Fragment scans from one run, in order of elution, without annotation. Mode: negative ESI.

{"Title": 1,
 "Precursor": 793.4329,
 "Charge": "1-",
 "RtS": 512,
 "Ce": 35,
 "MZ": [647.418, 774.801, 775.483, 399.279, 776.520, 649.401, 748.853, 381.795, 577.356, 603.461],
 "I": [100, 74, 73, 46, 36, 26, 23, 22, 17, 15]}

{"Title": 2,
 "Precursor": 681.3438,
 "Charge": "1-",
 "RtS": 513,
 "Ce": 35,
 "MZ": [663.388, 646.467],
 "I": [100, 29]}

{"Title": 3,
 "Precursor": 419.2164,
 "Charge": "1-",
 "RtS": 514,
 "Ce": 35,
 "MZ": [154.021, 383.217, 357.283, 375.335, 256.076, 220.133, 264.185, 401.205, 273.112, 176.017],
 "I": [100, 68, 36, 21, 17, 16, 15, 14, 11, 8]}

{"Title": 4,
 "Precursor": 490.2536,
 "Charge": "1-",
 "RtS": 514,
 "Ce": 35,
 "MZ": [273.202, 153.941, 256.183, 317.187, 446.400, 198.146, 417.414, 247.062, 428.370, 176.003],
 "I": [100, 97, 42, 37, 25, 24, 24, 23, 22, 22]}

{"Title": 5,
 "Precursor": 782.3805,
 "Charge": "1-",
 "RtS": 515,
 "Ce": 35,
 "MZ": [765.457, 766.448, 636.442, 747.442, 637.447, 748.447, 635.496, 525.404, 654.554],
 "I": [100, 49, 38, 18, 18, 9, 9, 5, 4]}

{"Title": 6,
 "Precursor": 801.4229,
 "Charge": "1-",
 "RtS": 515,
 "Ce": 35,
 "MZ": [783.508, 784.509, 759.336, 766.499, 741.470, 760.499, 469.384],
 "I": [100, 49, 8, 7, 6, 4, 4]}

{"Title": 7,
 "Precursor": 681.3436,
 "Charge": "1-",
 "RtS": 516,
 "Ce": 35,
 "MZ": [663.374, 646.480],
 "I": [100, 31]}

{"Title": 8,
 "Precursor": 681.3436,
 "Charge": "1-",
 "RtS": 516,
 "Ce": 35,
 "MZ": [663.401, 664.372, 646.402, 647.401],
 "I": [100, 53, 25, 17]}

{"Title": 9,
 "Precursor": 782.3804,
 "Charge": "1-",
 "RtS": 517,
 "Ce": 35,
 "MZ": [765.445, 636.445, 766.528, 747.405, 637.459, 635.419, 525.393, 748.452],
 "I": [100, 44, 34, 20, 13, 9, 6, 5]}

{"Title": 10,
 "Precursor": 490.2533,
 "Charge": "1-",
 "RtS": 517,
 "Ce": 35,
 "MZ": [153.981, 273.176, 317.235, 256.194, 203.150, 446.419, 428.353, 247.094, 198.184, 176.040],
 "I": [100, 98, 48, 45, 37, 37, 35, 25, 24, 23]}

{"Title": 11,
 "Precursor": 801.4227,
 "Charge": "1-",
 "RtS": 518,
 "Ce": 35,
 "MZ": [783.463, 784.494, 759.466, 766.478, 741.526, 760.522, 742.487, 765.533, 785.606],
 "I": [100, 65, 11, 10, 6, 6, 5, 4, 4]}

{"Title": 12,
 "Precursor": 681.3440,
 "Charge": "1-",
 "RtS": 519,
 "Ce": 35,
 "MZ": [663.408, 646.489],
 "I": [100, 28]}

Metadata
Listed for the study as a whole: food metagenome, blank sample
Acquired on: LTQ-FT (Thermo Fisher Scientific)
Run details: organism: food metagenome; food: Natto
Data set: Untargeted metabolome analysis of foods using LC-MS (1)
